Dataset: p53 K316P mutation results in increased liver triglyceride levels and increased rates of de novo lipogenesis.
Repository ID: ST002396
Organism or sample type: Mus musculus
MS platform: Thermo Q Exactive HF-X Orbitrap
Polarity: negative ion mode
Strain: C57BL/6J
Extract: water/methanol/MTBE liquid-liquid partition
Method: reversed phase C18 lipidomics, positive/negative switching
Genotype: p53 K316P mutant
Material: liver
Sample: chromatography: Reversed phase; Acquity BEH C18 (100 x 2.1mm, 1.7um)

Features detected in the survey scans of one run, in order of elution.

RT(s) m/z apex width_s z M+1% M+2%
939 1716.5361 1.8e5 24 - - -
939 676.7070 1.5e5 33 - - -
939 1265.9803 1.3e5 8 - - -
939 324.9908 1.3e5 36 - - -
939 458.9893 1.2e5 109 - - -
939 360.9905 1.1e5 31 - - -
939 832.5111 9.6e4 10 - - -
939 436.9856 8.8e4 19 - - -
939 454.9952 8.4e4 12 - - -
941 337.2059 3.8e5 167 - - -
941 519.0266 1.2e5 12 - - -
941 437.0232 1.1e5 10 - - -
941 318.9822 1.1e5 78 - - -
941 373.0691 9.8e4 14 - - -
941 412.9858 7.4e4 15 - - -
942 1718.5433 1.5e5 19 - - -
942 843.8934 1.4e5 23 - - -
942 314.9875 1.2e5 55 - - -
942 499.0204 1.2e5 35 - - -
942 482.9890 8.8e4 11 - - -
943 675.7038 3.0e5 41 - - -
943 346.9941 1.1e5 19 - - -
943 430.9948 1.1e5 20 - - -
943 812.5404 1.1e5 8 - - -
943 885.9398 1.1e5 16 - - -
943 425.0047 1.1e5 18 - - -
943 397.0103 9.0e4 14 - - -
943 232.9841 8.1e4 8 - - -
943 427.0201 8.0e4 16 - - -
945 742.5405 3.2e5 109 - - -
945 1523.2682 3.1e5 8 1 101 56
945 391.0012 1.7e5 68 - - -
945 297.2439 1.6e5 11 - - -
945 296.9970 1.3e5 26 - - -
945 442.0192 1.2e5 19 - - -
945 315.0071 1.0e5 8 - - -
945 367.0005 9.1e4 15 - - -
946 299.0686 4.1e5 260 - - -
946 363.0066 1.0e5 54 - - -
946 380.9971 9.5e4 11 - - -
948 416.9979 1.5e5 133 - - -
948 1466.9738 1.3e5 22 - - -
948 836.5407 1.2e5 9 - - -
948 500.0417 1.1e5 18 - - -
948 268.9855 1.1e5 13 - - -
948 399.0072 1.0e5 15 - - -
948 487.0205 1.0e5 16 - - -
948 407.0134 9.6e4 16 - - -
948 353.0043 9.6e4 16 - - -
948 386.9881 8.8e4 8 - - -
948 280.9847 7.7e4 11 - - -
949 425.2585 2.0e5 67 - - -
949 581.5276 1.7e5 73 - - -
949 903.6181 1.6e5 7 - - -
949 1428.9969 1.1e5 9 - - -
949 398.2306 1.0e5 22 - - -
949 338.9881 8.9e4 9 - - -
949 389.0050 7.5e4 12 - - -
950 888.5986 5.0e5 94 - - -
950 1824.2431 1.8e5 12 - - -
950 791.5446 1.6e5 60 - - -
950 708.6515 1.5e5 61 - - -
950 783.5010 1.3e5 7 - - -
951 767.5445 4.7e5 123 - - -
951 744.5551 2.2e5 42 - - -
951 832.6073 1.5e5 54 - - -
951 415.0011 1.3e5 29 - - -
951 483.0076 1.2e5 37 - - -
951 633.6568 1.1e5 18 - - -
953 1622.2920 8.2e5 8 1 108 46
953 298.0722 1.3e5 61 - - -
953 319.0005 1.0e5 11 - - -
953 500.9988 8.5e4 7 - - -
953 431.0126 8.5e4 16 - - -
954 762.5090 3.8e5 83 - - -
954 854.5933 3.4e5 79 1 54 -
954 834.5302 3.4e5 115 1 56 -
954 703.7345 3.2e5 45 - - -
954 804.5760 2.8e5 37 - - -
954 302.2203 2.3e5 42 - - -
954 464.9984 1.4e5 29 - - -
954 1392.1730 1.4e5 28 - - -
954 279.1638 1.4e5 111 - - -
954 1202.8409 1.3e5 29 - - -
954 760.8011 1.3e5 19 - - -
954 422.9874 7.7e4 10 - - -
954 409.0116 7.4e4 7 - - -
954 226.9936 6.1e4 14 - - -
956 810.5315 5.8e5 137 - - -
956 321.2108 3.8e5 170 - - -
956 889.6025 3.4e5 74 - - -
956 689.7194 2.8e5 43 1 48 -
956 893.0432 2.2e5 12 - - -
956 1783.5882 1.9e5 25 - - -
956 794.5720 1.8e5 56 - - -
956 770.5720 1.5e5 49 - - -
956 1474.9830 1.3e5 43 - - -
956 284.9972 1.1e5 30 - - -
956 308.9979 1.1e5 8 - - -
956 495.0075 1.1e5 30 - - -
957 862.6057 4.9e5 31 - - -
957 827.5658 1.9e5 111 - - -
957 1421.9495 1.5e5 69 - - -
957 1780.2080 1.5e5 25 - - -
957 433.0105 1.3e5 19 - - -
957 394.9949 1.3e5 42 - - -
957 1718.5489 1.3e5 21 1 119 -
957 1566.9641 1.2e5 14 - - -
957 376.9855 1.2e5 8 - - -
957 490.9949 1.2e5 12 - - -
957 487.0012 1.1e5 21 - - -
957 465.3048 1.1e5 36 - - -
958 1448.9699 7.2e5 116 - - -
958 1190.0645 4.1e5 7 1 101 -
958 218.7267 2.8e5 50 - - -
958 863.5581 2.8e5 21 - - -
958 250.9947 1.2e5 86 - - -
958 680.6209 1.2e5 20 - - -
958 469.0100 1.1e5 42 - - -
958 425.0043 1.0e5 11 - - -
958 697.4848 1.0e5 11 - - -
958 268.9854 9.4e4 22 - - -
960 1698.2267 2.0e5 22 - - -
960 1427.9942 1.4e5 39 - - -
960 487.0202 1.3e5 13 - - -
960 379.0005 1.3e5 50 - - -
960 812.5399 1.0e5 15 - - -
960 1051.0770 1.0e5 10 - - -
960 451.0392 9.1e4 14 - - -
960 385.0100 7.9e4 18 - - -
961 885.5515 3.4e5 135 - - -
961 312.9915 1.1e5 17 - - -
961 248.9959 8.4e4 7 - - -
963 302.2049 2.1e5 20 - - -
963 1265.9829 1.9e5 32 - - -
963 885.9407 1.6e5 22 - - -
963 1799.2307 1.4e5 14 - - -
963 699.4982 1.3e5 23 - - -
964 802.5626 4.9e5 143 - - -
964 1819.1972 1.7e5 29 - - -
964 306.9998 1.4e5 53 - - -
964 1198.8189 1.4e5 17 - - -
964 978.1496 1.3e5 11 - - -
964 709.1064 9.6e4 8 - - -
964 428.9977 8.0e4 13 - - -
964 386.9886 7.9e4 17 - - -
964 378.1572 6.9e4 11 - - -
965 909.0373 1.7e5 152 - - -
965 609.5590 1.7e5 30 - - -
965 1802.1224 1.5e5 11 - - -
965 249.9783 1.0e5 44 - - -
965 468.9925 9.5e4 11 - - -
965 281.0024 8.5e4 14 - - -
967 353.2008 5.8e5 167 - - -
967 828.5760 2.0e5 89 - - -
967 902.6140 1.9e5 39 - - -
967 469.0291 1.4e5 53 - - -
967 864.5145 1.2e5 10 - - -
967 420.9917 1.2e5 10 - - -
967 283.0007 9.8e4 8 - - -
967 375.0070 9.8e4 26 - - -
967 470.9883 9.3e4 8 - - -
968 717.7505 2.9e5 45 1 71 -
968 977.6482 1.7e5 17 - - -
968 555.0079 1.2e5 18 - - -
968 886.9437 1.1e5 22 - - -
968 447.0073 1.1e5 14 - - -
968 519.0271 9.5e4 15 - - -
968 354.9810 8.9e4 6 - - -
968 338.9880 8.6e4 15 - - -
970 1811.2006 1.3e5 15 - - -
970 297.2435 1.2e5 13 - - -
970 497.0045 9.1e4 11 - - -
970 437.0035 7.7e4 17 - - -
970 322.9939 7.5e4 10 - - -
971 864.5380 1.8e5 38 - - -
971 732.7694 1.6e5 51 - - -
971 505.0113 1.4e5 18 - - -
971 392.9974 1.1e5 10 - - -
971 442.9943 9.1e4 8 - - -
972 811.5336 3.1e5 145 - - -
972 310.1779 1.6e5 22 - - -
972 499.0209 1.1e5 10 - - -
972 490.9955 1.1e5 14 - - -
972 376.9853 1.1e5 19 - - -
972 445.0106 7.4e4 12 - - -
974 704.7380 1.8e5 45 - - -
974 743.5446 1.7e5 84 - - -
974 843.8938 1.3e5 10 - - -
974 469.2851 1.2e5 11 - - -
974 1366.9791 1.1e5 8 - - -
974 1013.0866 9.9e4 14 - - -
974 459.0260 9.7e4 11 - - -
974 648.0471 9.6e4 11 - - -
975 1784.5998 5.1e5 33 1 144 95
975 540.0895 4.8e5 270 - - -
975 497.0961 3.5e5 266 - - -
975 294.1829 2.9e5 166 - - -
975 763.5130 2.0e5 98 - - -
975 675.4976 1.5e5 21 - - -
